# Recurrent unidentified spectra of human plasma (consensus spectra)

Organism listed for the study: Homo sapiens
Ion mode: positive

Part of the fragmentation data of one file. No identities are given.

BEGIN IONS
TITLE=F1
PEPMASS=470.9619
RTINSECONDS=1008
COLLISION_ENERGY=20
70.065 999
71.068 43
84.045 96
86.097 490
101.071 80
102.055 51
197.129 257
215.139 72
225.123 72
246.156 40
324.666 81
353.182 85
389.187 97
446.701 160
447.202 58
453.708 42
END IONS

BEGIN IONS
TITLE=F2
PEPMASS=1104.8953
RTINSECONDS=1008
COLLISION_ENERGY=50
56.049 114
70.065 999
84.044 936
84.081 462
86.096 631
101.071 496
102.055 201
110.071 659
112.087 261
115.086 244
129.066 156
129.102 376
131.118 98
175.119 148
183.149 140
197.128 249
212.103 133
215.139 454
225.123 128
240.134 143
241.081 142
246.156 190
END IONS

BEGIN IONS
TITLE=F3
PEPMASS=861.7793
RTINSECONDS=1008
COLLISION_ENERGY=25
70.064 107
84.080 78
86.095 80
110.071 381
120.080 48
129.102 254
130.049 44
136.075 86
186.123 53
187.107 108
199.107 59
225.098 112
226.154 360
227.102 194
263.138 82
316.150 999
317.154 115
334.151 112
352.161 490
353.164 57
439.192 113
541.297 117
END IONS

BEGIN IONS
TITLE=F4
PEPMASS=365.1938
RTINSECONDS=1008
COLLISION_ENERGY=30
80.948 10
81.070 5
82.945 6
90.976 8
109.101 6
132.044 7
159.117 16
160.120 18
206.929 17
222.899 7
224.939 29
234.927 6
240.910 20
279.120 10
317.172 8
318.930 6
323.977 7
341.234 6
341.987 17
342.921 19
360.931 16
365.193 999
END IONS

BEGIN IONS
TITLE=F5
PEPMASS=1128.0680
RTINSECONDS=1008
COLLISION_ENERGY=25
70.066 201
173.129 411
201.124 999
233.129 369
242.150 78
261.124 345
272.161 414
278.151 87
332.161 476
369.213 142
403.198 87
460.219 224
532.278 98
541.298 92
559.309 143
575.246 241
603.313 133
696.368 154
777.370 89
992.490 125
992.994 122
1128.071 77
END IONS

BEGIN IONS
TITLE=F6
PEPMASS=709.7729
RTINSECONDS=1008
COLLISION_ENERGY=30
60.045 100
72.081 293
141.066 246
159.077 243
175.108 126
187.071 519
274.103 175
480.193 228
480.694 107
567.206 442
567.708 221
573.225 96
607.735 105
616.740 999
617.242 500
617.743 131
651.234 106
660.238 548
660.740 308
661.242 104
700.767 141
709.772 889
END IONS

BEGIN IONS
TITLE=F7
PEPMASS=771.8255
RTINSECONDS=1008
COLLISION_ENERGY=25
72.081 507
86.097 696
102.055 153
118.086 482
120.081 179
129.102 231
172.072 230
175.108 999
201.087 351
232.129 326
243.145 164
244.093 176
258.108 195
271.140 310
283.104 175
289.151 866
315.129 160
354.177 169
372.152 164
400.183 186
418.193 541
489.230 420
END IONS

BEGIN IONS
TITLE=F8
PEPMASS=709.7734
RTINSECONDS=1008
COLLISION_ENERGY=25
72.081 55
159.077 34
187.071 86
274.103 40
313.114 24
460.167 28
480.193 39
565.700 37
567.207 47
607.736 26
616.740 338
617.242 183
617.744 42
632.216 26
651.232 21
660.238 148
660.740 85
661.240 26
674.254 34
700.767 60
701.269 30
709.772 999
END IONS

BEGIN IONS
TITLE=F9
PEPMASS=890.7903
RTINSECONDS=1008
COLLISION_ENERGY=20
80.944 20
110.067 13
352.159 71
353.163 13
403.180 78
404.183 13
439.192 31
628.328 36
819.424 31
819.759 49
820.092 36
820.428 20
852.447 15
852.781 18
853.118 15
856.110 20
856.447 13
884.787 20
885.120 42
885.451 26
885.785 22
890.790 999
END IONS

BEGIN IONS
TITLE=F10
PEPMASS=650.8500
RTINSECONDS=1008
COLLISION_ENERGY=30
70.065 271
72.080 184
84.044 133
86.096 999
101.071 130
120.081 373
130.065 96
155.081 137
159.091 82
199.180 678
200.184 77
227.175 151
232.140 110
263.139 792
284.139 140
302.150 224
350.171 399
361.187 225
369.199 150
371.171 437
389.182 800
412.198 95
END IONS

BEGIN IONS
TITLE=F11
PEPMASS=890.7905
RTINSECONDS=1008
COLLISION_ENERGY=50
70.061 511
83.056 54
84.040 46
84.077 614
86.092 122
106.046 49
110.067 923
111.071 45
120.077 265
129.098 999
130.102 58
136.072 305
187.104 62
199.104 202
225.095 80
226.152 141
227.099 238
298.137 76
299.137 58
334.149 84
352.159 108
403.180 47
END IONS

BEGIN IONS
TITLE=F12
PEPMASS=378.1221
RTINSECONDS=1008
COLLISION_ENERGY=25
69.046 830
84.961 585
220.011 266
315.134 273
327.815 672
360.097 999
360.125 902
END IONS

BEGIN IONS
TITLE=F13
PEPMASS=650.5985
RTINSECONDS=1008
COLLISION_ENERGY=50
69.069 62
70.065 815
72.080 118
84.044 166
84.080 143
86.096 999
101.070 121
110.071 279
120.080 501
125.070 70
129.102 169
130.065 126
155.081 323
157.096 63
159.091 133
175.118 62
199.180 148
232.140 57
256.144 93
263.138 224
284.139 65
302.149 57
END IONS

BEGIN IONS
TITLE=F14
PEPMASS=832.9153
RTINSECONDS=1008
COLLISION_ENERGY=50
56.049 103
70.065 999
84.044 835
84.081 408
86.096 839
101.071 366
102.055 255
110.071 551
112.087 170
115.086 208
129.066 128
129.102 301
167.081 75
175.119 154
183.149 110
197.128 214
207.149 78
215.139 389
240.134 99
241.082 87
246.156 180
255.109 80
END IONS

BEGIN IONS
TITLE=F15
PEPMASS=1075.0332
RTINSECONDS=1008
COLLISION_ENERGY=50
70.061 321
72.077 40
83.057 75
93.041 62
110.067 999
111.071 52
225.095 54
263.136 49
310.137 57
352.159 54
END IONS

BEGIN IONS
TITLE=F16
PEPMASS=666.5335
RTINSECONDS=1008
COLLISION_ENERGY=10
663.736 14
663.926 10
666.534 999
END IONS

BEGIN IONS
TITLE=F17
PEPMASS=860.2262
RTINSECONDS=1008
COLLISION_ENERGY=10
577.274 23
577.777 17
857.427 24
860.228 999
END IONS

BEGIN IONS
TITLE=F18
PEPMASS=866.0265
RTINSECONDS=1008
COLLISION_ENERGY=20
804.604 44
804.804 46
805.003 41
807.807 365
808.007 826
808.207 999
808.407 742
808.607 418
808.807 226
809.007 94
866.025 46
END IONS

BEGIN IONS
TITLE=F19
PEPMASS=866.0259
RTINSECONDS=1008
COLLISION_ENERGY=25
110.068 86
120.078 83
129.099 352
186.121 279
214.116 82
333.164 69
351.175 110
765.384 143
765.584 170
765.785 123
804.404 72
804.603 133
804.802 121
805.004 99
805.202 81
807.807 319
808.007 777
808.207 999
808.407 728
808.607 439
808.807 238
809.006 100
END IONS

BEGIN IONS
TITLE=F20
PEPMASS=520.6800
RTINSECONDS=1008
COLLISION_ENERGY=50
69.070 137
70.065 610
72.080 153
84.044 211
84.080 149
86.096 999
101.071 127
110.071 420
120.080 627
129.102 180
130.065 143
159.091 212
175.119 69
182.129 64
183.113 93
199.180 107
200.139 62
232.140 63
264.268 446
265.272 63
280.263 120
282.279 60
END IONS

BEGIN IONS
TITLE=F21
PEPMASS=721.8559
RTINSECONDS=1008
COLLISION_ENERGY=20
638.155 40
646.331 51
646.498 100
646.665 110
646.833 60
646.999 46
670.669 55
670.837 55
671.004 49
673.340 430
673.507 914
673.674 999
673.841 713
674.008 430
674.175 261
674.342 104
674.509 45
END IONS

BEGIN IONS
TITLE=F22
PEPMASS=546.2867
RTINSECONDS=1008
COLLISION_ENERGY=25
70.065 69
84.044 278
84.081 50
86.096 381
101.071 251
129.066 88
129.102 139
141.066 56
197.128 999
198.132 101
225.123 190
241.082 51
242.150 45
258.109 45
324.666 180
325.167 47
353.182 185
391.861 187
392.195 95
482.219 109
482.720 40
END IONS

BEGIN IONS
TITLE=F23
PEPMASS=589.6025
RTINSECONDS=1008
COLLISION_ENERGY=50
56.050 49
60.045 88
70.029 54
70.065 143
74.060 63
83.061 78
84.045 203
84.081 443
86.097 498
93.045 75
102.055 126
110.072 999
111.075 48
112.087 51
115.087 70
129.102 285
136.076 150
157.061 51
176.118 67
END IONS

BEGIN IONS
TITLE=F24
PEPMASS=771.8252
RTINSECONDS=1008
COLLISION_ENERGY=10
175.108 156
178.232 56
232.130 152
289.151 999
290.155 98
418.193 567
419.197 83
489.230 670
490.233 115
602.315 110
713.287 59
713.789 66
744.810 55
753.814 52
762.819 146
763.321 74
763.824 47
771.827 224
END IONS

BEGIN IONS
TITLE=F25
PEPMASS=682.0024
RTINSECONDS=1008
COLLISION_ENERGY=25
70.065 254
72.080 111
84.044 81
86.096 686
101.071 95
110.071 178
143.117 98
171.076 156
197.128 160
214.155 383
224.139 90
225.123 140
242.150 448
263.139 999
264.142 142
299.171 425
366.249 108
367.233 145
384.260 127
394.245 190
412.255 160
480.209 93
END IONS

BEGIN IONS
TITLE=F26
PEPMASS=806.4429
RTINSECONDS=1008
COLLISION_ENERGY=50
70.065 999
84.044 231
84.081 317
86.096 539
101.071 152
102.055 183
110.071 416
129.066 44
129.102 257
131.118 80
155.081 71
157.097 84
173.092 235
197.128 47
201.087 186
215.139 57
225.123 50
229.154 281
239.114 45
240.134 81
242.150 66
267.109 77
END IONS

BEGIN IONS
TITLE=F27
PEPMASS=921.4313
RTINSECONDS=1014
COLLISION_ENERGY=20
235.107 99
289.150 158
320.123 94
400.182 164
405.212 157
418.192 826
433.207 163
476.249 257
486.234 107
489.229 999
490.232 114
504.245 510
544.240 102
602.314 407
605.292 167
615.277 292
633.287 679
690.308 204
729.320 96
747.330 184
804.352 117
921.431 744
END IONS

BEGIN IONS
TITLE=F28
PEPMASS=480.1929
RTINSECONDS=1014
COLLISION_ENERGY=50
55.054 90
70.028 301
70.064 47
72.080 999
84.044 62
86.096 212
118.086 113
120.080 959
121.084 64
129.102 108
203.070 235
235.107 50
236.099 89
271.099 101
295.071 108
316.123 484
322.123 78
327.097 55
337.129 56
345.136 78
370.144 51
392.124 47
END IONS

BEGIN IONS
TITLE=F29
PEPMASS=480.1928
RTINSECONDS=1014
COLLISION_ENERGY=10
304.154 17
394.168 7
480.192 999
END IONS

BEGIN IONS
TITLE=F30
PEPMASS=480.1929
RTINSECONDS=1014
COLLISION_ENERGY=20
72.080 21
304.154 45
394.168 151
394.670 54
395.171 11
428.679 24
429.181 9
430.658 201
431.160 73
431.661 15
451.682 37
452.184 14
471.188 15
480.193 999
END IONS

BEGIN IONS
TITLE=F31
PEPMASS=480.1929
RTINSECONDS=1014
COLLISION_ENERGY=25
72.080 135
304.154 98
345.136 46
379.145 42
394.168 516
394.670 186
402.147 104
421.653 36
428.679 91
429.180 40
430.658 785
431.160 291
431.661 61
451.682 199
452.183 72
471.187 39
480.192 999
END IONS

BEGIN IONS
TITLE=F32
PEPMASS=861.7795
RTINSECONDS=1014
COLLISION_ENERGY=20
110.068 16
129.099 9
226.152 13
227.100 14
316.148 164
317.151 19
352.159 87
353.162 13
439.191 35
541.296 51
542.299 10
654.382 9
790.414 37
790.748 51
791.083 29
791.417 13
823.771 11
832.431 9
855.776 14
856.109 28
856.442 25
861.779 999
END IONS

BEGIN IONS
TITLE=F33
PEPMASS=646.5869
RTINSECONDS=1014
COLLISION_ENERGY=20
86.095 14
110.069 18
120.079 23
129.101 59
187.106 37
215.101 9
316.149 40
352.161 45
593.062 70
593.313 103
593.563 63
593.814 28
617.829 17
618.080 22
618.331 12
642.085 8
642.335 28
642.583 17
642.832 24
643.083 8
646.586 999
END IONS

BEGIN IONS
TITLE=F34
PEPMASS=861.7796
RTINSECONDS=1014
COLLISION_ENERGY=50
70.063 615
72.078 42
83.058 52
84.042 59
84.078 596
86.094 117
110.069 897
111.072 43
120.078 277
129.100 999
130.103 53
136.073 293
187.106 59
199.106 182
201.085 115
225.096 82
226.153 138
227.101 143
299.137 54
316.149 119
334.150 77
352.160 98
END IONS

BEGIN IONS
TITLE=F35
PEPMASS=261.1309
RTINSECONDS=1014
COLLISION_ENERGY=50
55.054 90
55.934 397
56.965 999
79.054 90
84.960 870
91.054 117
93.057 403
102.970 239
105.070 85
106.065 113
111.892 168
120.081 102
120.981 147
129.902 261
133.017 154
135.033 226
147.913 250
153.043 126
165.923 469
183.934 251
193.918 118
261.131 259
END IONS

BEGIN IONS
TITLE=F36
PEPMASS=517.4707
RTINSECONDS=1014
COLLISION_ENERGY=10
86.096 41
120.080 15
342.651 28
346.868 8
455.771 40
510.267 107
510.467 148
510.667 105
510.868 53
511.068 12
513.869 115
514.069 180
514.269 110
514.470 71
514.670 45
514.871 7
517.471 999
END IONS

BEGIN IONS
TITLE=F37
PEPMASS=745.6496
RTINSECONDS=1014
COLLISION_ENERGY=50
70.064 999
84.043 81
84.079 378
86.095 450
90.054 96
102.054 76
110.070 633
122.070 216
129.101 283
136.074 176
141.101 97
150.065 86
166.060 148
167.092 327
195.087 386
211.118 98
221.102 95
222.086 149
223.154 81
233.128 184
239.113 641
352.197 119
END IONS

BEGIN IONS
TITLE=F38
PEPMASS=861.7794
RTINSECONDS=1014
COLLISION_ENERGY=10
861.779 676
862.113 999
END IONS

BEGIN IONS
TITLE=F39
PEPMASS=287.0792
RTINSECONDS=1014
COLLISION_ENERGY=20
155.034 999
222.991 109
240.910 53
241.002 267
287.079 632
END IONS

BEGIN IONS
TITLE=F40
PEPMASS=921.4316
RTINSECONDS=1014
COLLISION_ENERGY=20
185.128 140
217.097 214
235.108 232
258.108 139
289.151 333
314.171 173
315.130 114
320.124 181
354.177 130
372.151 115
387.203 122
391.161 122
400.182 244
405.213 307
415.197 139
418.193 999
433.208 229
476.250 261
489.230 773
504.245 372
602.315 151
633.288 240
END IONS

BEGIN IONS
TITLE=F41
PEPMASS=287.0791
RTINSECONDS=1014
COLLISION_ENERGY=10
155.034 68
222.899 17
222.991 6
240.910 24
241.002 10
246.007 11
247.013 15
263.908 6
263.926 5
264.018 8
265.023 8
287.079 999
END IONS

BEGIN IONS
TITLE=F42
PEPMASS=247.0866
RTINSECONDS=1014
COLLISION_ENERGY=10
224.023 9
247.087 999
END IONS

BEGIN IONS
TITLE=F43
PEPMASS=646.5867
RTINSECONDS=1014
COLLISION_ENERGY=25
86.094 52
110.069 81
120.078 119
129.100 264
187.106 118
226.153 63
316.149 172
352.160 102
541.297 85
593.062 271
593.313 389
593.564 271
593.814 124
594.064 44
617.829 58
618.081 74
618.330 54
642.084 62
642.333 131
642.583 106
642.833 52
646.586 999
END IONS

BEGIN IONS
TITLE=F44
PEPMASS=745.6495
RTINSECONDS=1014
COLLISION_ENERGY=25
167.092 23
195.087 64
211.118 28
222.087 47
239.113 369
240.117 35
350.182 26
352.197 168
353.201 29
423.234 84
424.237 21
699.063 25
699.395 36
720.638 32
723.637 26
741.146 30
741.395 106
741.645 123
741.895 94
742.144 56
742.396 21
745.649 999
END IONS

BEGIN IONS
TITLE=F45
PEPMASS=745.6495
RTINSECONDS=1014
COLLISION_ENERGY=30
110.070 61
166.060 73
167.091 116
195.086 219
211.118 94
222.086 141
239.113 999
240.117 100
350.181 79
352.197 417
353.200 73
423.234 143
699.396 45
720.638 52
741.396 69
741.645 80
741.895 58
745.649 232
END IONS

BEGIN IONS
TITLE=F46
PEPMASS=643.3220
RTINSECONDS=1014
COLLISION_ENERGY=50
60.044 87
70.065 149
72.080 76
84.044 171
86.096 641
87.055 127
101.071 76
102.055 134
110.071 796
120.080 165
128.107 88
158.092 95
167.092 98
173.092 95
173.128 999
174.132 73
175.119 141
178.134 67
195.087 82
201.123 176
252.109 123
322.187 95
END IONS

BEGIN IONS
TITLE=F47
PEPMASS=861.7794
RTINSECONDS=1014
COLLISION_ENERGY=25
110.068 266
129.099 184
136.072 64
187.105 79
226.152 258
227.100 187
316.148 999
317.151 125
334.148 97
352.159 538
353.162 78
439.192 180
541.296 293
542.300 71
790.414 185
790.748 239
791.082 148
791.416 66
855.776 62
856.108 106
856.442 110
861.779 829
END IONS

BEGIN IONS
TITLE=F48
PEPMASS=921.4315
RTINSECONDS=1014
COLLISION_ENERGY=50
70.029 94
72.081 102
84.044 65
86.096 280
102.055 61
103.054 55
118.086 61
120.080 999
121.084 48
127.050 70
129.102 77
146.096 43
157.133 49
169.061 84
173.055 87
173.092 50
175.107 41
189.102 61
199.071 61
217.097 43
235.107 134
241.118 103
END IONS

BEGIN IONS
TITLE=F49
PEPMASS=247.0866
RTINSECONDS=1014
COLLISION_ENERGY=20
224.023 8
247.087 999
END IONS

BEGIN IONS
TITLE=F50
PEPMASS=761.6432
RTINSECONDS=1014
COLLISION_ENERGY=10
577.273 8
761.643 999
END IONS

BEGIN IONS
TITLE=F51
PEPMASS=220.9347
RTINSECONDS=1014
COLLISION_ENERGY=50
55.054 73
55.934 426
56.965 999
57.070 54
67.054 65
72.937 62
79.054 67
81.070 59
84.960 194
90.948 102
91.054 131
97.991 72
102.970 59
105.070 98
108.958 50
114.971 103
116.002 132
134.012 278
157.017 51
174.985 666
175.027 98
198.001 135
END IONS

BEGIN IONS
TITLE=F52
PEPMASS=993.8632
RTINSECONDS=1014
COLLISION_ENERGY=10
993.863 523
994.196 999
END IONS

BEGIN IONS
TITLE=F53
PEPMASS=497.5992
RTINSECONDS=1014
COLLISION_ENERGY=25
70.065 999
71.069 42
86.097 65
90.055 79
115.050 50
136.076 659
137.079 61
147.077 63
198.124 170
204.098 72
239.114 273
350.182 129
352.198 368
353.201 65
423.235 537
424.238 115
447.235 54
END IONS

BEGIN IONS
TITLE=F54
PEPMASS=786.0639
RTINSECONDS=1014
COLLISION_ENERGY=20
86.097 98
120.066 212
173.129 505
201.124 999
202.127 83
227.139 42
272.161 500
273.164 62
695.680 199
696.013 223
696.348 133
719.358 89
719.693 103
720.027 63
END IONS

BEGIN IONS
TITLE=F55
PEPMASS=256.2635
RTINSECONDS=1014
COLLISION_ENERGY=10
214.918 65
232.928 66
233.982 6
239.149 50
250.939 13
256.263 999
END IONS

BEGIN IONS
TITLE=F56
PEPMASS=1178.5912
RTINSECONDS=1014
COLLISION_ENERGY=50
70.066 999
84.045 157
84.081 144
86.097 261
87.056 54
101.071 139
110.072 323
129.103 144
136.076 320
141.103 83
155.093 64
169.098 71
173.129 446
176.119 53
201.124 102
207.113 51
233.129 433
235.083 79
240.135 54
252.110 104
261.124 169
332.160 57
END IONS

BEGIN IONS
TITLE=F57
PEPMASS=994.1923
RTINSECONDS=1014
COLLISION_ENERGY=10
993.865 81
994.193 693
994.526 999
END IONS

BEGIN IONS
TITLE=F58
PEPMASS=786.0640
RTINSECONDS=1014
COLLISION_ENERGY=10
120.066 91
173.129 71
201.124 216
202.127 18
272.161 320
273.164 44
695.679 128
696.014 129
696.347 71
696.683 23
719.358 81
719.693 90
720.026 49
720.361 22
746.377 44
746.712 54
747.046 28
747.379 15
780.394 29
780.729 20
786.064 999
END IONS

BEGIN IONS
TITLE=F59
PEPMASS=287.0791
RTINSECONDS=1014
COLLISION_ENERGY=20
155.034 999
222.899 40
240.910 51
287.079 686
END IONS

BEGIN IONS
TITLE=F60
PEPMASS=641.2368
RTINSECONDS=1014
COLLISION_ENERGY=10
641.236 999
END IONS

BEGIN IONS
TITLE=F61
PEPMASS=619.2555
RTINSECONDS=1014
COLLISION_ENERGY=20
103.039 6
619.254 999
END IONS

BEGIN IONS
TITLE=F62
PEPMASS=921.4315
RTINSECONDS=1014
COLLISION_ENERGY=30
86.096 429
118.086 174
120.080 999
157.133 224
175.107 380
185.128 468
201.087 313
217.097 444
232.129 180
233.165 195
235.107 712
258.108 217
263.102 231
274.118 175
283.103 243
289.150 320
292.129 541
320.124 369
346.139 220
354.177 183
387.202 180
405.213 433
END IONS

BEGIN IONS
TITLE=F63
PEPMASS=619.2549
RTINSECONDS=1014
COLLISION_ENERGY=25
103.039 12
120.081 6
561.250 5
619.254 999
END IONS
